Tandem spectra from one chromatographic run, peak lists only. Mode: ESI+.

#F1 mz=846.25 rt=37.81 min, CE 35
500.89 100
339.02 75
321.06 21
621.94 5
369.00 4
494.97 4
731.53 4
530.95 4
700.22 3

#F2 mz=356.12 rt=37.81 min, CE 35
196.01 100
178.04 17
193.94 14
195.06 7
340.21 5
293.98 5

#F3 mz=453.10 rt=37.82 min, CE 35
437.00 100
292.62 47
419.29 35
445.62 24
437.80 17
446.34 15
291.22 15
349.42 15
347.70 15
217.91 11
365.15 11
424.89 11
436.29 11
354.89 8
273.96 7
279.10 7
325.34 6
408.83 6
340.09 6
417.77 5
282.14 5
366.44 5
215.04 5
410.39 4
297.03 4
397.46 4
338.01 3
206.26 3

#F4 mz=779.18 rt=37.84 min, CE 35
691.44 100
560.80 90
501.19 71
617.35 64
637.05 59
693.01 59
436.14 54
599.02 53
538.57 49
616.06 48
635.71 40
694.39 37
761.02 35
647.77 35
383.13 35
760.08 33
761.68 32
510.24 31
650.02 26
365.91 23
472.22 22
517.15 19
482.62 19
719.32 18
558.61 17
665.28 17
663.03 15
733.83 13
429.10 13
430.97 12

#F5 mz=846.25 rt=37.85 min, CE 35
501.05 100
339.12 58
321.07 19
531.02 8
622.08 7
761.71 6
683.99 5
369.16 4
700.89 4

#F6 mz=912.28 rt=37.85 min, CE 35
893.97 100
694.12 80
835.12 63
690.65 59
587.93 48
790.34 46
644.36 41
729.54 37
891.36 32
797.50 31
551.48 28
749.92 26
513.33 22
876.81 18
699.43 17
390.15 10
311.90 9

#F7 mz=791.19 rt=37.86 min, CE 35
515.99 100
674.38 75
635.40 66
774.35 52
510.88 37
564.45 35
778.71 35
748.44 33
711.68 32
467.44 30
626.87 30
779.66 28
686.63 28
594.19 27
489.35 23
550.17 22
743.64 20
685.40 19
429.16 19
744.33 15
773.40 15
455.28 15
645.90 14
628.71 9

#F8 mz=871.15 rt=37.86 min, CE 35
625.90 100
852.04 95
494.17 79
804.46 78
738.60 72
436.26 68
586.32 66
762.80 66
709.25 64
696.44 58
811.28 58
668.28 54
853.40 51
534.04 51
609.37 50
652.53 47
495.21 44
859.93 33
632.05 27
288.43 26
625.06 26
540.01 25
709.94 25
497.16 24
430.05 22
823.30 22
391.27 21
387.00 21
806.23 21
607.47 18
600.28 18
626.56 16
428.98 16

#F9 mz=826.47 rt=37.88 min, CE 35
737.25 100
486.20 84
638.31 46
585.31 14
397.25 11
539.35 7
709.22 7
808.31 6
298.13 6
684.30 4
719.47 3

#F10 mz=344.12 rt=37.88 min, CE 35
183.04 100
181.98 76
105.94 4
327.03 4
299.15 4
104.87 4

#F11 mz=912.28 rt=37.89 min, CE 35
693.88 100
475.24 37
283.92 29
482.16 20
409.18 10
570.35 10
893.21 10
588.17 10
795.08 9
591.93 7
650.24 6

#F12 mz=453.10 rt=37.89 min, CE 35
437.20 100
436.42 98
446.61 27
357.13 22
445.42 20
425.37 14
347.10 13
338.95 13
292.40 12
281.17 11
335.23 9
423.32 9
333.11 8
394.35 6
170.16 5
185.16 5
215.03 5
331.12 5

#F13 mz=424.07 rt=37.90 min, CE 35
182.05 100
294.12 6
344.15 5
129.93 5
293.10 5
406.06 5

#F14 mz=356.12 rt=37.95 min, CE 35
193.93 100
176.00 18

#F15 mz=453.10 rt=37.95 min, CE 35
291.19 100
435.18 21
423.32 20
408.37 14
435.85 11
442.01 8
332.37 8
409.12 7
419.55 7
422.09 6
404.17 5
390.42 5
244.08 4
407.00 4
319.23 4
211.20 4

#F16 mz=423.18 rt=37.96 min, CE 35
293.13 100
405.18 26

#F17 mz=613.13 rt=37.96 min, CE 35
409.96 100

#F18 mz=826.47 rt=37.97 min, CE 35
737.29 100
486.24 72
638.34 43
397.26 15
585.39 9
709.34 6
808.34 6
298.07 5
539.26 3
509.32 3
719.16 3
369.22 3

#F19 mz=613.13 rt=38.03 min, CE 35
410.00 100

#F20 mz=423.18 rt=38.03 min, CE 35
293.07 100
405.18 23

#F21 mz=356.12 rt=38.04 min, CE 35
193.98 100
175.90 19
337.86 7

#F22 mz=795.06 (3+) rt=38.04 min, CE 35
1069.16 100
1118.67 70
719.14 20
746.07 19
1078.17 14
713.13 9
935.42 8
1019.70 6
936.09 4

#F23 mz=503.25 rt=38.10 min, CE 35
260.18 100
438.23 52
355.17 49
200.97 36
486.28 36
177.04 33
337.10 33
468.30 25
443.28 23
325.05 21
290.20 19
306.26 18
305.11 17
288.21 14
245.06 13
444.34 12
157.07 11
425.32 10
247.13 9
485.46 9
307.24 8
455.38 8
179.07 8
461.13 7
231.09 6
147.01 5
426.35 4
450.26 4
395.34 4
277.03 3
265.23 3
340.97 3
261.25 3
174.95 3

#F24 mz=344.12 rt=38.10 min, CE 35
181.94 100
104.92 4

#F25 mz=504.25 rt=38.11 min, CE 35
260.13 100
261.09 45
355.10 40
200.95 38
439.31 37
486.22 35
438.20 35
356.09 32
176.93 28
306.11 28
487.31 25
337.08 25
444.24 19
468.21 19
325.15 18
305.12 18
290.13 17
469.30 17
307.17 16
443.35 15
338.11 13
157.01 12
202.07 12
288.07 11
247.11 11
246.11 10
245.12 10
177.96 9
291.13 9
326.16 9
179.01 9
289.07 8
248.11 8
231.18 7
445.25 6
308.20 6

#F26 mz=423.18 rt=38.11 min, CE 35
293.10 100
405.25 27

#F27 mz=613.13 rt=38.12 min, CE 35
409.97 100

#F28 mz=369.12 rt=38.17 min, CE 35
177.01 100
207.07 46
351.03 20
144.94 5

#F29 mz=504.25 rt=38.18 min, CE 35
260.09 100
439.30 48
261.10 47
355.07 40
200.96 39
176.91 37
356.19 36
438.19 36
487.24 31
486.22 30
337.16 29
306.13 28
469.34 23
444.27 21
338.20 20
290.16 20
307.14 17
305.14 16
325.07 15
468.24 15
201.99 15
157.01 14
288.13 14
291.06 13
177.98 13
326.08 12
247.09 12
443.25 11
426.38 10
245.11 9
456.36 9
289.28 8
455.35 8
178.97 8
231.03 8
246.13 8

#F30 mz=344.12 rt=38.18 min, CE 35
181.93 100
104.95 3

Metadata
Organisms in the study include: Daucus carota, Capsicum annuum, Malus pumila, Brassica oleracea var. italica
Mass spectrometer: LTQ-FT (Thermo Fisher Scientific)
Run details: isolate: KDRI2022_SE62_KP005; organism: Brassica rapa var. pekinensis; tissue: shoot
Project: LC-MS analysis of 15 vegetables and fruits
